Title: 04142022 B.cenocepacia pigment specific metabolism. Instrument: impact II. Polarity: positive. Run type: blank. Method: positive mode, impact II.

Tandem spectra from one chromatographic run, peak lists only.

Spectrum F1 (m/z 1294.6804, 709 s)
1293.675/100
1294.677/80

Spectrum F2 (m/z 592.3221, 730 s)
89.060/4
105.070/23
592.321/100

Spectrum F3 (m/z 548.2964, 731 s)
105.070/32
106.073/4
548.294/100

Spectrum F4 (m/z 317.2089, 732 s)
317.208/100

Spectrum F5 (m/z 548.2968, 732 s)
89.060/4
105.070/26
548.294/100

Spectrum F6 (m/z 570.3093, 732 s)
105.070/15
570.308/100

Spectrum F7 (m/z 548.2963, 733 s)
89.059/3
105.070/19
106.073/2
548.295/100

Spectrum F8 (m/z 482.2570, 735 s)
89.060/6
105.070/49
133.086/5
482.255/100

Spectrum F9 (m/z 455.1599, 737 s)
119.086/9
135.080/4
455.159/100

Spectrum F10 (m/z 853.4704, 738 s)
419.182/17
420.186/5
455.158/3
853.470/100

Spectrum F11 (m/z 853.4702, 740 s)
419.182/5
420.188/2
853.468/100

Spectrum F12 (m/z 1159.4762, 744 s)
1159.476/100

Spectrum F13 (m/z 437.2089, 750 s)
149.023/10
167.997/8
177.002/10
186.007/11
195.013/29
204.019/14
204.981/19
217.054/13
222.992/14
235.063/15
241.003/9
251.076/8
253.075/9
261.043/29
265.074/5
270.101/9
271.084/6
279.054/23
279.107/17
280.057/5
297.065/33
298.133/28
307.138/65
308.143/5
335.117/6
353.129/6
409.188/5
437.208/100

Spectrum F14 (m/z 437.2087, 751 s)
149.023/12
167.996/13
177.002/14
186.007/21
195.013/36
204.019/12
204.980/23
217.054/20
222.992/18
235.065/19
241.002/8
247.064/6
251.076/10
253.076/12
261.043/41
262.047/7
265.074/6
270.101/8
279.054/39
279.107/21
297.065/36
298.071/5
298.133/34
307.138/60
335.116/7
353.129/8
409.184/8
437.209/100

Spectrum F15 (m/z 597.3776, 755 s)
301.142/28
302.142/4
317.209/5
319.224/100
320.227/16

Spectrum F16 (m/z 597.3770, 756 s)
301.141/27
302.144/4
317.210/4
319.225/100
320.228/16

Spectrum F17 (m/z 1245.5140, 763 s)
1245.513/100

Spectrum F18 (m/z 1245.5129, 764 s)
1245.512/100

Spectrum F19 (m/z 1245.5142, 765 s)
1245.510/100

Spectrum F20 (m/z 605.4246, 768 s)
301.141/27
302.145/8
605.423/100

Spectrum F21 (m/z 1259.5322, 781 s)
1259.529/100

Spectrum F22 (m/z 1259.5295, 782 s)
1259.528/100

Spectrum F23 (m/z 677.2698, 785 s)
195.063/7
213.072/3
281.100/14
299.110/7
367.137/13
385.148/5
453.175/8
539.210/5
625.245/4
674.762/6
675.262/4
677.270/100

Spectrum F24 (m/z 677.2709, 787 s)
281.100/15
299.111/6
367.138/15
453.172/6
539.209/6
674.764/8
677.269/100

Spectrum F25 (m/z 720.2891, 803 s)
195.063/7
213.073/3
281.100/21
299.111/6
367.136/18
368.141/3
385.148/8
453.173/10
471.182/3
539.210/6
625.243/5
717.780/9
718.279/4
720.287/100

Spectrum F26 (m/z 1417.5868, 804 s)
1417.586/100

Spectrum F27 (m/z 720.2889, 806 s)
195.062/4
281.100/14
299.110/6
367.137/11
385.147/4
453.172/8
539.210/6
625.243/3
717.782/5
718.279/3
720.288/100

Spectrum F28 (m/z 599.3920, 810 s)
89.059/5
105.070/17
299.257/15
301.141/50
302.144/8
321.240/100
322.244/13

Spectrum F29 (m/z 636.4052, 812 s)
105.070/4
321.240/67
322.242/8
339.250/4
636.405/100

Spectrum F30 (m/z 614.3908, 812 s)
89.059/5
105.070/3
133.087/4
301.142/6
321.240/4
614.392/100

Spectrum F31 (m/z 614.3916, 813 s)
89.060/4
133.086/4
301.142/6
614.392/100

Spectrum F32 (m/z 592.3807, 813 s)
105.070/5
133.086/5
592.380/100

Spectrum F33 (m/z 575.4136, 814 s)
105.070/8
575.412/100

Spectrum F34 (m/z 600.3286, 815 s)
89.060/5
105.070/13
301.141/28
321.240/27
600.326/100

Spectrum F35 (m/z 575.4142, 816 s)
105.070/4
575.412/100

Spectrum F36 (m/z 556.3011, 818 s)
89.060/5
105.070/19
556.300/100

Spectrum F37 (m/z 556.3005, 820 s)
89.059/5
105.070/26
556.301/100

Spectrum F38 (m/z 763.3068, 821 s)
155.070/3
281.100/8
299.111/4
367.137/9
385.150/4
453.174/6
471.184/2
539.210/4
625.247/5
711.281/4
711.785/2
720.292/2
760.295/3
760.802/6
761.299/3
763.307/100

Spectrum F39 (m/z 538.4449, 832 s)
83.085/5
351.323/34
352.325/8
377.339/51
378.342/10
417.370/40
418.373/8
491.445/16
538.442/100

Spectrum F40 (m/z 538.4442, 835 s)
83.085/7
323.342/3
351.323/48
352.326/11
377.338/63
378.341/15
417.370/46
418.372/13
473.434/7
491.444/19
492.448/6
538.443/100

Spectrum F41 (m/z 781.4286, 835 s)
155.068/4
781.425/100

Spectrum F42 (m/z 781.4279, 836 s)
171.062/3
199.093/3
217.044/4
781.426/100

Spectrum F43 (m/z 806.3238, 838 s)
155.070/1
281.100/6
299.110/3
367.137/8
385.148/4
453.174/5
471.183/2
539.213/3
625.246/3
668.267/2
711.283/3
720.287/2
763.806/3
803.321/3
803.826/5
806.325/100

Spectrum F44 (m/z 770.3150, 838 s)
281.099/7
295.116/4
299.110/5
367.137/5
381.152/3
453.172/5
718.294/3
767.811/5
770.314/100

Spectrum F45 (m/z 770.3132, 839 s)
281.101/6
299.110/4
367.138/6
381.148/3
385.146/3
453.175/2
767.301/4
767.807/6
770.313/100

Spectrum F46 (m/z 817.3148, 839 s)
217.045/8
281.100/5
303.082/8
367.138/7
389.120/14
475.155/7
645.239/4
688.260/5
774.297/6
774.795/6
814.808/6
817.314/100

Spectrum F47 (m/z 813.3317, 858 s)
155.070/3
281.101/3
367.135/4
810.325/4
810.823/5
811.334/4
813.331/100

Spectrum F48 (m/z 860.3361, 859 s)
281.099/6
303.080/4
389.118/9
475.157/5
688.260/6
817.321/6
817.815/8
857.828/7
858.327/10
860.333/100

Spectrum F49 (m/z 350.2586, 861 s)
112.028/63
131.002/51
231.143/35
295.193/26
350.257/100

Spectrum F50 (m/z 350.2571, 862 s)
112.028/75
131.002/56
223.050/18
231.143/46
350.256/100

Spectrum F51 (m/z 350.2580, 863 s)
103.022/11
112.028/47
131.002/38
231.143/43
350.258/100
